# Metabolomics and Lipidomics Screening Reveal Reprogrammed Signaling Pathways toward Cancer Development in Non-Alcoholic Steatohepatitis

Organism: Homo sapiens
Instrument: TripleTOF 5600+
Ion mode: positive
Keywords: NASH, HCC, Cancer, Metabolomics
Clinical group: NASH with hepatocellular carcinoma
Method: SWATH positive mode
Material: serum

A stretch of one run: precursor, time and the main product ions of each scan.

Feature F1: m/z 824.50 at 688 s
ions = [
    (187.1431,128),
    (215.1371,203),
    (328.2209,310),
    (343.2071,1000),
    (344.2075,276),
    (427.2891,165),
    (703.4073,96),
    (797.0056,116),
    (803.3582,115),
    (811.3698,124),
    (818.4767,200),
    (819.4741,125),
    (820.4781,125)
]

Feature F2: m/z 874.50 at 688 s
ions = [
    (343.2088,504),
    (414.2976,1000),
    (415.2955,464),
    (432.3107,471),
    (850.5010,381),
    (851.0281,362),
    (851.3390,526),
    (851.4907,395),
    (851.8643,545),
    (851.9949,460),
    (852.2812,526),
    (853.3304,498),
    (853.4458,512),
    (854.2103,530),
    (854.2606,462),
    (855.0411,395),
    (855.2448,710),
    (855.4548,513),
    (857.3981,682),
    (858.3379,463),
    (859.4023,794),
    (859.8041,396),
    (860.4127,628),
    (861.4346,429),
    (863.4814,566),
    (864.0026,350),
    (864.6480,366),
    (865.3269,416),
    (865.4503,449),
    (866.5013,667),
    (869.4525,583),
    (870.0360,365),
    (870.9235,531),
    (871.1944,398),
    (871.4258,569),
    (872.0901,352)
]

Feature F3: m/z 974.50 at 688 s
ions = [
    (414.3022,1000),
    (415.3137,421),
    (432.3125,307),
    (702.1041,248),
    (899.6340,992),
    (900.6385,831),
    (901.6453,338),
    (936.4229,251),
    (950.5034,325),
    (951.7795,289),
    (952.6162,220),
    (953.3792,274),
    (956.5681,383),
    (957.3864,310),
    (957.5743,254),
    (959.4850,694),
    (961.4536,256),
    (962.4937,293),
    (963.1089,385),
    (963.3654,400),
    (964.5111,291),
    (965.4142,350),
    (966.0579,255),
    (967.5674,513),
    (968.8572,238),
    (969.2649,328),
    (970.0477,365),
    (971.5085,365)
]

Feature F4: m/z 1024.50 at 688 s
ions = [
    (215.1403,128),
    (328.2230,145),
    (343.2107,1000),
    (344.2095,214),
    (427.2945,175),
    (703.3991,216),
    (802.4714,126),
    (803.4725,134),
    (930.5220,130),
    (931.5467,148),
    (1004.5368,130),
    (1007.4631,130),
    (1009.4374,159),
    (1013.5107,145),
    (1017.4911,184),
    (1017.5897,122),
    (1019.5155,127),
    (1020.1395,141),
    (1022.6218,122),
    (1024.5135,137)
]

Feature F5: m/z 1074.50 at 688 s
ions = [
    (343.2057,346),
    (899.6278,259),
    (900.6309,187),
    (979.5927,174),
    (980.6096,188),
    (1053.7885,293),
    (1054.0344,262),
    (1054.2878,218),
    (1054.5447,551),
    (1054.7947,263),
    (1055.0566,259),
    (1057.5194,320),
    (1057.7858,444),
    (1058.0308,483),
    (1058.2850,1000),
    (1058.5359,941),
    (1058.8022,830),
    (1059.0421,848),
    (1059.2894,522),
    (1059.5477,478),
    (1059.7913,267),
    (1060.5352,146),
    (1063.5275,162),
    (1064.2823,260),
    (1064.5466,234),
    (1064.7944,139),
    (1067.0212,139),
    (1067.2775,188),
    (1067.5261,257),
    (1067.7760,205),
    (1068.0259,330),
    (1068.2898,476),
    (1068.5264,409),
    (1068.7856,291),
    (1069.0427,182),
    (1069.2734,148)
]

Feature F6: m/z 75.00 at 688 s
ions = [
    (51.0216,99),
    (53.0003,143),
    (53.0381,59),
    (55.0512,109),
    (56.0505,48),
    (58.0254,37),
    (58.0686,102),
    (59.0481,1000),
    (60.0503,121),
    (60.0785,38),
    (61.0269,101),
    (63.9984,52),
    (65.0422,39),
    (69.0425,129),
    (70.0635,47),
    (72.0820,69)
]

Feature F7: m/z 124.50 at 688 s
ions = [
    (55.0553,72),
    (56.0502,70),
    (58.0254,84),
    (58.0635,603),
    (59.0049,62),
    (59.0473,275),
    (59.0731,135),
    (60.0448,52),
    (65.0368,191),
    (67.0528,88),
    (69.0704,90),
    (70.0632,65),
    (72.0804,188),
    (73.0627,189),
    (77.0373,126),
    (79.0519,96),
    (81.0682,56),
    (84.0432,52),
    (91.0516,127),
    (93.0576,218),
    (97.0984,61),
    (100.0748,51),
    (106.0636,53),
    (108.0800,139),
    (109.0111,96),
    (113.1071,82),
    (114.0890,121),
    (115.0538,153),
    (117.1360,68),
    (118.0824,1000),
    (119.0860,163),
    (120.0787,68),
    (121.0270,125),
    (121.0551,56),
    (121.0940,112),
    (122.0951,102)
]

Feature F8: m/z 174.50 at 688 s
ions = [
    (55.0547,196),
    (73.0651,173),
    (77.0380,171),
    (81.0690,244),
    (84.9615,205),
    (91.0545,219),
    (93.0683,208),
    (95.0861,190),
    (107.0857,166),
    (117.0707,308),
    (120.0826,418),
    (121.0707,167),
    (128.0644,165),
    (130.0645,270),
    (133.0685,192),
    (133.1006,305),
    (134.0974,176),
    (135.0451,307),
    (135.1033,161),
    (139.0367,195),
    (142.0806,207),
    (149.0250,1000),
    (149.1194,220),
    (150.0268,237),
    (151.1128,306),
    (155.0764,207),
    (156.0801,328),
    (157.0907,174),
    (162.1144,460),
    (163.0428,258),
    (163.1204,284),
    (164.1179,212),
    (167.1145,179),
    (170.0966,272),
    (171.1452,172),
    (172.1535,227)
]

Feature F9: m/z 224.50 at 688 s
ions = [
    (69.0692,159),
    (73.0617,161),
    (77.0381,134),
    (81.0687,128),
    (93.0672,135),
    (95.0842,126),
    (111.0448,129),
    (111.1157,125),
    (117.0732,128),
    (133.1008,175),
    (135.0856,131),
    (135.1147,121),
    (140.9987,130),
    (143.0838,120),
    (145.1023,143),
    (149.0240,809),
    (149.1339,130),
    (158.0268,172),
    (159.0645,246),
    (163.1515,144),
    (165.0539,266),
    (173.0815,124),
    (177.0518,126),
    (177.1262,243),
    (202.0930,121),
    (203.1455,147),
    (205.1584,1000),
    (206.1645,260),
    (207.1682,232),
    (209.1145,167),
    (214.0888,160),
    (216.1875,187),
    (217.1099,188),
    (219.1775,226),
    (220.1834,249),
    (221.0980,136)
]

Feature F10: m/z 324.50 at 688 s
ions = [
    (85.0261,441),
    (112.8918,196),
    (117.0696,154),
    (135.0809,161),
    (181.1016,176),
    (201.0527,196),
    (212.1019,227),
    (223.0589,226),
    (227.1190,158),
    (229.0950,191),
    (229.1397,242),
    (241.1351,162),
    (247.1644,159),
    (255.1105,229),
    (265.1222,163),
    (269.1258,186),
    (271.1064,263),
    (281.1644,155),
    (283.1601,211),
    (288.1080,212),
    (293.1743,257),
    (299.1331,255),
    (301.1411,299),
    (302.2304,1000),
    (304.1757,175),
    (305.0856,168),
    (308.2240,155),
    (310.1968,192),
    (311.1283,236),
    (311.1943,214),
    (312.2191,268),
    (313.1581,186),
    (313.2072,178),
    (315.1325,374),
    (317.1154,277),
    (321.1249,292)
]

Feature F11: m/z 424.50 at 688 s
ions = [
    (76.0395,34),
    (133.1005,31),
    (147.1167,35),
    (158.0811,48),
    (161.1321,58),
    (173.1313,33),
    (177.1262,32),
    (201.1615,56),
    (213.1656,33),
    (215.1797,42),
    (321.2594,188),
    (322.2626,57),
    (339.2686,245),
    (340.2730,64),
    (405.2271,74),
    (414.3006,1000),
    (415.3050,391),
    (416.3080,83)
]

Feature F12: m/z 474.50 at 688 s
ions = [
    (147.0648,115),
    (207.0330,93),
    (221.0784,219),
    (281.0521,130),
    (295.1004,120),
    (321.2547,115),
    (337.2499,152),
    (341.0191,577),
    (342.0231,152),
    (343.0153,97),
    (369.1231,198),
    (414.2983,421),
    (415.3030,532),
    (416.3080,196),
    (429.0869,380),
    (430.0910,141),
    (430.2982,186),
    (431.0924,169),
    (433.3121,109),
    (445.1187,485),
    (446.1192,220),
    (447.1187,94),
    (454.2951,1000),
    (455.1643,132),
    (455.2978,328),
    (457.2081,140),
    (459.1782,175),
    (462.2675,144),
    (464.2780,580),
    (465.2838,176),
    (466.3142,231),
    (470.2659,975),
    (471.1380,167),
    (471.2708,343),
    (472.1428,102),
    (472.2723,209)
]
